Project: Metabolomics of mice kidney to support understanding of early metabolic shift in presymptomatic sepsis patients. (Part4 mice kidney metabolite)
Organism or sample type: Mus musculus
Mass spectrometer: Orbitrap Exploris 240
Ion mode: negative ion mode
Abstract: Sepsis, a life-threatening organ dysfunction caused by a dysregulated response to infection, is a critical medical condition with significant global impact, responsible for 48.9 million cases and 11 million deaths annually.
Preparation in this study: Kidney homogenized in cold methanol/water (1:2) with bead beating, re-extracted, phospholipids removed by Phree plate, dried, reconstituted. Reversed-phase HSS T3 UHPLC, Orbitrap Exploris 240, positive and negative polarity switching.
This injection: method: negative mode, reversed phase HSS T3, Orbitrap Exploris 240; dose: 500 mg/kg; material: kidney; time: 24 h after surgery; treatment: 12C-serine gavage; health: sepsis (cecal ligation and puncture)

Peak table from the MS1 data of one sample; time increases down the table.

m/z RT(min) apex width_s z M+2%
367.105 1.22 4.1e5 2 - -
286.974 1.22 3.4e5 4 1 -
381.085 1.22 3.2e5 3 - -
382.104 1.22 2.8e5 3 - -
171.041 1.22 2.3e5 3 - -
242.080 1.22 1.9e5 3 - -
147.043 1.22 1.3e5 3 - -
168.028 1.22 1.2e5 3 - -
403.149 1.22 1.1e5 3 - -
366.109 1.22 7.6e4 4 - -
282.121 1.22 6.5e4 3 - -
200.973 1.22 6.1e4 5 - -
183.971 1.22 6.0e4 4 - -
268.964 1.22 5.9e4 3 - -
245.971 1.23 4.1e5 4 - -
353.089 1.23 3.7e5 3 - -
315.081 1.23 3.5e5 3 - -
300.040 1.23 3.5e5 3 - -
347.018 1.23 3.3e5 3 - -
246.073 1.23 2.8e5 3 - -
207.068 1.23 2.1e5 4 - -
295.065 1.23 2.0e5 3 - -
346.010 1.23 1.9e5 3 - -
253.050 1.23 1.6e5 3 - -
331.056 1.23 1.0e5 3 - -
152.996 1.23 8.1e4 3 - -
352.093 1.23 7.6e4 3 - -
214.033 1.23 6.4e4 3 - -
368.124 1.24 3.1e5 3 - -
259.105 1.24 2.1e5 5 - -
427.127 1.24 1.1e5 3 - -
279.089 1.24 7.9e4 3 - -
253.979 1.24 7.3e4 3 - -
379.121 1.24 5.7e4 4 - -
275.054 1.25 3.4e5 2 - -
399.132 1.25 2.4e5 3 - -
260.137 1.25 2.2e5 3 - -
247.057 1.25 1.8e5 3 - -
229.047 1.25 1.6e5 4 - -
387.118 1.25 1.5e5 6 - -
